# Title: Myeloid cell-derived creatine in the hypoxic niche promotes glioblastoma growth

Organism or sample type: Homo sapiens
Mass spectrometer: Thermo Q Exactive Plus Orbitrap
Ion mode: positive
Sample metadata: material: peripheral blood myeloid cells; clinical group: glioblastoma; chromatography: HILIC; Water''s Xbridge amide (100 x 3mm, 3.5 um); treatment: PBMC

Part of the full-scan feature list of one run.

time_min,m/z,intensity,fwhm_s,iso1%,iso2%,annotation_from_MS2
3.93,228.269,5.8e6,11,15,1,C15H34N+
3.93,230.248,4.8e6,7,14,-,
3.93,459.488,1.0e6,7,-,-,
3.93,703.573,5.0e5,13,49,-,
3.96,83.060,1.5e7,9,-,-,
3.96,200.237,9.6e6,6,14,-,C13H30N+
3.96,522.356,8.7e6,6,29,-,LPC 18:1; C26H52NO7P [M+H]+
3.96,541.262,1.4e6,6,20,-,
3.96,585.288,1.3e6,6,23,-,
3.96,564.358,9.1e5,6,26,-,
3.96,629.314,8.8e5,6,40,-,
3.96,192.159,8.8e5,8,11,-,
3.96,244.264,7.9e5,6,-,-,
3.96,608.385,7.5e5,6,33,-,
3.96,673.339,5.7e5,6,-,-,
3.96,652.411,5.1e5,6,-,-,
3.99,520.340,1.0e7,8,30,-,LPC 18:2; C26H50NO7P [M+H]+
3.99,496.340,2.0e6,10,27,7,LPC 16:0; C24H50NO7P [M+H]+
3.99,497.236,1.4e6,8,-,-,
3.99,453.209,1.3e6,8,21,-,
3.99,409.183,1.3e6,10,22,7,
3.99,432.280,1.1e6,8,21,-,
3.99,388.254,1.1e6,11,21,-,
3.99,476.306,1.0e6,8,-,-,
3.99,558.295,6.1e5,6,-,-,
4.02,365.157,1.1e6,11,14,7,
4.05,344.228,9.6e5,11,15,-,C14H30O8 [M+NH4]+
4.05,300.202,8.8e5,13,11,-,
4.08,116.071,7.9e5,50,-,-,
4.08,321.131,7.6e5,17,14,7,
4.08,139.915,5.5e5,17,-,-,
4.11,118.086,5.8e5,25,-,-,C5H12NO2+
4.11,256.175,5.4e5,19,10,-,
4.15,81.045,5.4e6,6,-,-,
4.15,277.105,1.0e6,27,12,6,
4.15,261.131,5.1e5,19,12,-,
4.18,83.060,1.5e7,8,0,-,
4.18,114.066,1.6e6,27,-,-,
4.18,90.055,1.1e6,71,-,-,
4.21,195.123,6.1e5,23,10,-,
4.21,217.105,6.1e5,23,10,-,
4.24,83.060,1.3e7,8,-,-,
4.24,132.102,1.4e6,106,-,-,C6H14NO2+
4.27,81.045,6.0e6,23,-,-,
4.27,64.016,1.2e6,19,-,-,
4.27,233.078,7.8e5,23,11,7,
4.40,123.055,5.9e5,83,-,-,C6H7N2O+
4.43,168.123,8.1e5,19,6,-,
4.43,173.078,6.7e5,17,6,-,
4.47,83.060,1.5e7,8,4,-,
4.47,189.052,1.6e6,19,6,8,
4.47,114.066,1.6e6,8,-,-,
4.47,151.096,9.4e5,17,6,-,
4.59,83.060,1.5e7,14,4,-,
4.59,81.045,6.3e6,16,-,-,
4.63,64.016,1.3e6,31,-,-,
4.79,83.060,1.4e7,10,5,-,
4.79,79.990,3.2e6,10,-,-,
4.85,81.045,6.5e6,8,-,-,
4.89,83.060,1.6e7,21,5,-,
4.89,79.990,3.5e6,12,-,-,
4.89,64.016,1.0e6,10,-,-,
4.92,81.045,6.3e6,8,-,-,
4.92,79.029,4.8e5,23,-,-,
5.11,116.071,6.7e5,12,-,-,
5.14,79.029,4.6e5,74,-,-,
5.18,64.016,1.2e6,8,-,-,
5.24,83.060,1.5e7,19,-,-,
5.24,136.940,1.5e6,21,-,-,
5.31,114.066,1.6e6,50,-,-,
5.34,79.990,3.5e6,27,-,-,
5.34,146.165,1.0e6,58,-,-,spermidine; C7H19N3 [M+H]+
5.34,84.064,5.7e5,8,-,-,
5.37,520.340,6.9e5,10,30,-,LPC 18:2; C26H50NO7P [M+H]+
5.40,81.045,5.8e6,19,-,-,
5.43,83.060,1.4e7,8,-,-,
5.43,79.990,3.4e6,6,-,-,
5.46,114.066,1.7e6,8,-,-,
5.50,64.016,1.2e6,17,-,-,
5.56,83.060,1.5e7,14,4,-,
5.56,79.990,3.5e6,10,-,-,
5.59,146.165,2.0e6,15,-,-,spermidine; C7H19N3 [M+H]+
5.59,114.066,1.6e6,8,-,-,
5.59,136.940,1.5e6,15,-,-,
5.59,90.055,1.2e6,52,-,-,
5.59,120.966,6.0e5,58,-,-,
5.69,81.045,5.8e6,49,-,-,
5.69,64.016,1.9e6,19,-,-,
5.72,114.066,1.5e6,15,-,-,
5.72,116.071,8.1e5,40,-,-,
5.82,83.060,1.4e7,10,-,-,
5.88,79.990,4.2e6,18,-,-,
5.88,64.016,3.0e6,14,3,-,
5.88,171.149,1.3e6,12,9,-,C9H19N2O+
5.88,120.966,1.0e6,55,-,-,
5.88,104.992,8.6e5,8,-,-,
5.88,146.019,5.0e5,12,-,-,
5.88,202.969,4.6e5,8,4,6,
5.88,112.896,4.6e5,38,-,-,
5.95,202.180,5.3e6,12,10,-,4-Hydroxy-1-(2-hydroxyethyl)-2;2;6;6-tetramethylpiperidine; C11H23NO2 [M+H]+
